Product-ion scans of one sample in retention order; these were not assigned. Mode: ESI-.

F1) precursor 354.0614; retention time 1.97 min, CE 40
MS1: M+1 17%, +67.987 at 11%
strong (>30%): 80.965 215.187 215.940 215.962 354.061
medium (5-30%): 128.035 143.047 165.033 215.150 215.222 215.909 215.920 215.989 225.021 301.000 336.056

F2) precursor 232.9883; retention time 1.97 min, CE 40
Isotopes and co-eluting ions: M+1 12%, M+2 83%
strong (>30%): 145.008 188.998 232.987
medium (5-30%): 66.016 96.969 106.021 146.962 152.852 160.893 188.947 225.850

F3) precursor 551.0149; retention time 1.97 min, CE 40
strong (>30%): 215.212 215.238 300.996
medium (5-30%): 53.042 56.909 58.920 300.961 315.821 347.123 358.993 385.782

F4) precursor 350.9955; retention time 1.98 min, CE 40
strong (>30%): 87.008 96.959 215.216
medium (5-30%): 134.168 136.986 215.180 246.986 257.266 304.919 350.999

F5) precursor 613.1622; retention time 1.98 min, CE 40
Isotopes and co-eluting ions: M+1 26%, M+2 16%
strong (>30%): 300.969 301.014
medium (5-30%): 96.004 158.954 415.446 495.151

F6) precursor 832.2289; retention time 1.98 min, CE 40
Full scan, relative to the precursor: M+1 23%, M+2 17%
strong (>30%): 215.938 215.960 215.983 300.973 301.021
medium (5-30%): 126.113 152.845 189.051 215.917 382.226 547.583 574.137 710.531 727.949

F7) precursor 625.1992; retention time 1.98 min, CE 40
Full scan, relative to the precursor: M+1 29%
strong (>30%): 55.042 78.923 114.909 117.993 122.907 272.945 300.954 301.007

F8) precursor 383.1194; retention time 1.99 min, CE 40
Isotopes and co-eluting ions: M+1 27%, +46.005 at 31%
strong (>30%): 110.842 144.814 195.038 211.156 213.074 300.968 301.009 354.278 383.121

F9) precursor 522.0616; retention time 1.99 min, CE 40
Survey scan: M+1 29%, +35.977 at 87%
strong (>30%): 84.001 111.008 140.968 191.022 227.026 300.981 326.208 330.040
medium (5-30%): 302.182

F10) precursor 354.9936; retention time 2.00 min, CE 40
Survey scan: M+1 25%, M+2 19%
strong (>30%): 354.998
medium (5-30%): 50.060 99.925 111.008 115.920 125.929 129.852 300.969 301.008 335.326

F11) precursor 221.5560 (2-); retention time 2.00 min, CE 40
strong (>30%): 62.485 92.995 113.002 192.931 300.995
medium (5-30%): 51.466 56.021 59.013 62.482 71.013 73.029 73.569 74.365 78.958 85.029 100.097 101.024 154.993 174.920 334.488

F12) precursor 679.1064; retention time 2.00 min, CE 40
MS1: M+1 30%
strong (>30%): 214.923
medium (5-30%): 83.032 255.033 300.975 328.062 649.197

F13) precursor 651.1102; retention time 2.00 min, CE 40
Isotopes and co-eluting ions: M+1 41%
strong (>30%): 55.240 155.232 221.564 221.585 283.053 300.986
medium (5-30%): 66.641

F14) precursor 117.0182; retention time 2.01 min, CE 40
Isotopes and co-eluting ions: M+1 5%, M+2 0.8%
strong (>30%): 54.348 77.754 92.915

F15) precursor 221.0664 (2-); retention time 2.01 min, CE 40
strong (>30%): 92.995 113.002 192.931 221.067 300.987
medium (5-30%): 59.013 62.538 67.772 71.013 72.992 73.028 85.029 89.024 101.024 107.603 108.272 113.025 156.993 174.919

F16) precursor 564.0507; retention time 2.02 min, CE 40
strong (>30%): 215.857
medium (5-30%): 51.020 72.049 81.962 89.894 117.890 150.018 170.842 206.967 215.882 300.981 350.045 434.424 460.046 513.376 564.050

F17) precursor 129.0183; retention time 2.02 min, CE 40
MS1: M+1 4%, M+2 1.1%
strong (>30%): 56.788 58.432 58.949 85.029 99.237 129.019
medium (5-30%): 53.539

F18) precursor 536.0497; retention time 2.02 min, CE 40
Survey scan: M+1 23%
strong (>30%): 96.074 111.008 118.876 191.021 300.972 301.004 344.028 432.047 536.054

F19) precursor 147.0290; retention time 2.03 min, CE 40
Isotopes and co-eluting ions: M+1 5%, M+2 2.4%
strong (>30%): 62.413 77.551 84.414 94.868

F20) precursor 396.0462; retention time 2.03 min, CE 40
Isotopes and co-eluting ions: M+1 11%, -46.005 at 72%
strong (>30%): 328.060 350.041
medium (5-30%): 128.035 150.018 160.008 167.045 181.060 181.991 230.958 238.082 300.982 301.015 304.058 330.039 360.000

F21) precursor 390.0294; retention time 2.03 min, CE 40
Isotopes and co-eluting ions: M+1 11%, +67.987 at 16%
strong (>30%): 344.024
medium (5-30%): 139.910 141.042 183.995 187.110 199.970 216.997 217.845 217.871 241.017 276.751 280.029 298.036 300.979 301.015 306.773 310.035 335.184 390.034
weak (<5%): 97.044

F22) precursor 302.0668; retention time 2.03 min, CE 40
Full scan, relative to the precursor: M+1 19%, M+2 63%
strong (>30%): 78.959 203.189 241.242 242.082 242.974

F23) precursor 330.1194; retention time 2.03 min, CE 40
strong (>30%): 128.036 150.019 167.045 181.061 227.029 238.083 300.962 301.005
medium (5-30%): 113.025 150.056 153.067 201.015 207.040 221.054 233.066 245.038 250.084 279.717 294.074

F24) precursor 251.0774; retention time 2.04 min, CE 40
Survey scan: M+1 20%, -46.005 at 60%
strong (>30%): 89.024 111.009 115.004 191.021 251.079
medium (5-30%): 59.013 71.013 76.942 87.009 182.992 183.029 189.097 194.929

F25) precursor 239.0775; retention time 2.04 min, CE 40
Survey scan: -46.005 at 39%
strong (>30%): 215.138
medium (5-30%): 74.990 78.958 136.992 160.916 166.911 220.140

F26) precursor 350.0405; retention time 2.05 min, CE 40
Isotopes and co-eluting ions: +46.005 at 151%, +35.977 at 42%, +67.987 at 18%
strong (>30%): 128.036 181.991 304.058 350.039
medium (5-30%): 134.056 144.045 150.018 160.009 167.046 199.018 237.104 239.779 330.038

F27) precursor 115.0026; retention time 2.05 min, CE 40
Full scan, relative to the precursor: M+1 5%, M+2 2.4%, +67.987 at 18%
strong (>30%): 54.197 62.400 91.608

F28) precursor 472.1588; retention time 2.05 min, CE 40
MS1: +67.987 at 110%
strong (>30%): 58.980 92.886 106.107 158.942 183.155 241.031 300.988 319.967 401.770

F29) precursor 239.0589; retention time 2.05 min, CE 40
strong (>30%): 63.903 74.990 96.959 107.116 125.998 130.991 136.993 158.895 166.911 210.896 239.060

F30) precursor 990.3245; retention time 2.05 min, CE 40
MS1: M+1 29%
strong (>30%): 216.962 300.987
medium (5-30%): 264.964 918.751

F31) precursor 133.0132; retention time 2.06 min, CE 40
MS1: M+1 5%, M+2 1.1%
strong (>30%): 62.375 65.724 112.541

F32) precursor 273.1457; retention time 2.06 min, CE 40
strong (>30%): 87.009 128.036 129.039 143.046 144.050 211.095 239.877

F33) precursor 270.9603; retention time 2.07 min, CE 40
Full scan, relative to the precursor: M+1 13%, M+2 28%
strong (>30%): 87.008 193.059 216.751
medium (5-30%): 115.992 121.020 127.002 128.036 144.968 150.018 166.951 171.078 184.962 213.004 216.777 269.068 270.964

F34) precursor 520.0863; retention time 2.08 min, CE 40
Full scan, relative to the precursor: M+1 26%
strong (>30%): 191.019 214.094
medium (5-30%): 52.917 111.009 214.119 298.018 300.979 301.014 315.135 328.062 346.418 407.140 467.037 514.578

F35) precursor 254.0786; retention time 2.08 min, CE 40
strong (>30%): 74.024 179.046 192.017 210.089 217.064 217.103 247.093 254.082

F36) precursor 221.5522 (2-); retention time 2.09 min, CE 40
strong (>30%): 71.013 92.995 113.002 192.931 217.151 217.178 301.004
medium (5-30%): 59.013 62.381 73.426 75.008 77.332 101.024 103.920 150.949 156.993 174.920 182.000 191.000 202.916 206.025 322.098

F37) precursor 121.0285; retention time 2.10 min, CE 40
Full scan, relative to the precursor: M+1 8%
strong (>30%): 121.029
medium (5-30%): 55.300 62.524 82.940 100.206
weak (<5%): 51.267 55.591

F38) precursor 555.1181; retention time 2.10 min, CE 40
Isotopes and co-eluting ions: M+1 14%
strong (>30%): 87.009 213.001 300.972 301.014
medium (5-30%): 79.883 93.913 127.001 199.103 268.302 384.107 454.213

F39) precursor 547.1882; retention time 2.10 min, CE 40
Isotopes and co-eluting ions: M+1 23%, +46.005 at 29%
strong (>30%): 301.001
medium (5-30%): 61.957 79.939 151.062 174.811 341.987 529.852

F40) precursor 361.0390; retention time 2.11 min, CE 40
strong (>30%): 111.009 191.021 216.131 300.990
medium (5-30%): 72.024 77.889 87.009 221.230

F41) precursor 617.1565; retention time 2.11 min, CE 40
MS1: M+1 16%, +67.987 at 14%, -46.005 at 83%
strong (>30%): 142.179 168.880 300.992 515.720

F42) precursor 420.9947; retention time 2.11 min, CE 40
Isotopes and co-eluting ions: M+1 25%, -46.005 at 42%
strong (>30%): 111.008 142.967 191.022 230.984 300.983 316.986
medium (5-30%): 61.058 184.977

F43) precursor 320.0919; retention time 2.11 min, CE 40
strong (>30%): 214.068 214.094 300.993
medium (5-30%): 51.060 103.103 128.034 205.920 286.109 320.095

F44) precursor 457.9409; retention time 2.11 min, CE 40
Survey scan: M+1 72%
strong (>30%): 214.064 214.101
medium (5-30%): 72.998 83.057 212.987 214.021 249.117 300.982

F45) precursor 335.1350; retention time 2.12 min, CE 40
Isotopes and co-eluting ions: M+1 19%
strong (>30%): 301.004 335.135
medium (5-30%): 59.013 98.956 107.904 112.860 113.100 155.072 159.061 300.969

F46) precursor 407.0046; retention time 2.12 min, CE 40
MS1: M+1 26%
strong (>30%): 111.009 189.000 191.021 198.985 232.991 300.987 302.998 407.007
medium (5-30%): 139.125 193.027 197.005 302.210 309.781 320.873 394.671

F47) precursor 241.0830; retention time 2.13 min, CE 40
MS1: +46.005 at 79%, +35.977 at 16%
strong (>30%): 150.916 219.221 241.084
medium (5-30%): 208.920 212.917 219.200 219.241 219.948

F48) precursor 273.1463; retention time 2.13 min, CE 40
strong (>30%): 82.911 87.008 168.947 186.959 212.938 254.990 268.864

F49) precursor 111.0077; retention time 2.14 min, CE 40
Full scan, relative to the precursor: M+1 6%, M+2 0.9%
strong (>30%): 58.329 67.019 79.731 91.417 111.009

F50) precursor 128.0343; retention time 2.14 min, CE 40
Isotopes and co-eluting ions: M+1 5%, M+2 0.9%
strong (>30%): 51.596 85.359

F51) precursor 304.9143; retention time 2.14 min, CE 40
strong (>30%): 146.961 174.957 300.986
medium (5-30%): 167.029 272.019

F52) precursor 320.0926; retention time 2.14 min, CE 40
strong (>30%): 88.048 156.802 183.142 300.996 320.097

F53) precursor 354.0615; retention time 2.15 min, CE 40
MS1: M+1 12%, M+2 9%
strong (>30%): 354.061
medium (5-30%): 80.964 119.856 128.035 143.047 179.048 181.031 225.020 285.947 300.985 336.056

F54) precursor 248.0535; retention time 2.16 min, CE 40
strong (>30%): 96.960 180.065 215.893
medium (5-30%): 90.055 128.035 191.933 196.817 202.049

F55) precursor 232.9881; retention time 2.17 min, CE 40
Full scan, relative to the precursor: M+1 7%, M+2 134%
strong (>30%): 145.008 188.998 232.988
medium (5-30%): 96.960 96.969 161.005 214.917

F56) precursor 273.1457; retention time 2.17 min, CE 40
strong (>30%): 87.008 136.986 148.121 156.960 168.947 186.959
medium (5-30%): 139.122

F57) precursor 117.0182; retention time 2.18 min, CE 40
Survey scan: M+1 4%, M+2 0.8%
strong (>30%): 53.700 62.421 63.680 73.029 88.483

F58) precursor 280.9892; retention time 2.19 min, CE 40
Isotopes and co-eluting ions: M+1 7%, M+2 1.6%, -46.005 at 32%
strong (>30%): 87.008 127.002 176.977 213.001 280.990
medium (5-30%): 86.969 126.989 148.982 151.000 169.012 176.904 190.994 194.991 218.991 220.971 234.983
weak (<5%): 108.991 152.982 154.997 209.007 219.211 219.231

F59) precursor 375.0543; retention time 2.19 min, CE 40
strong (>30%): 66.913 87.008 111.008 191.021 214.886 214.929 270.985 300.982
medium (5-30%): 289.857

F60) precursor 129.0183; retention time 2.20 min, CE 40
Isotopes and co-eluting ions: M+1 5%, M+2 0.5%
strong (>30%): 56.481 57.734 57.844 59.560 63.645 64.923

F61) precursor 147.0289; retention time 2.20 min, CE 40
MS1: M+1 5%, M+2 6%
strong (>30%): 62.403 85.306

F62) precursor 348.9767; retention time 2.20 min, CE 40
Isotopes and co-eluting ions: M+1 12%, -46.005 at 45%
strong (>30%): 87.008 127.001 176.978 280.992 301.004 302.976
medium (5-30%): 96.960 148.984

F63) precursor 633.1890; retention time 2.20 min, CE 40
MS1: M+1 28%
strong (>30%): 216.891
medium (5-30%): 219.861 300.972 301.003

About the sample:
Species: Triticum aestivum
MS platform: Thermo Q Exactive HF-X Orbitrap
Extract: 80% methanol
Material: grain
Method: negative polarity, C18
Strain: Zhengmai 7698
This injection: cultivar: ZM7698; chromatography: Reversed phase; Thermo Hypersil GOLD C18 (100 x 2.1mm, 1.9um)
Project: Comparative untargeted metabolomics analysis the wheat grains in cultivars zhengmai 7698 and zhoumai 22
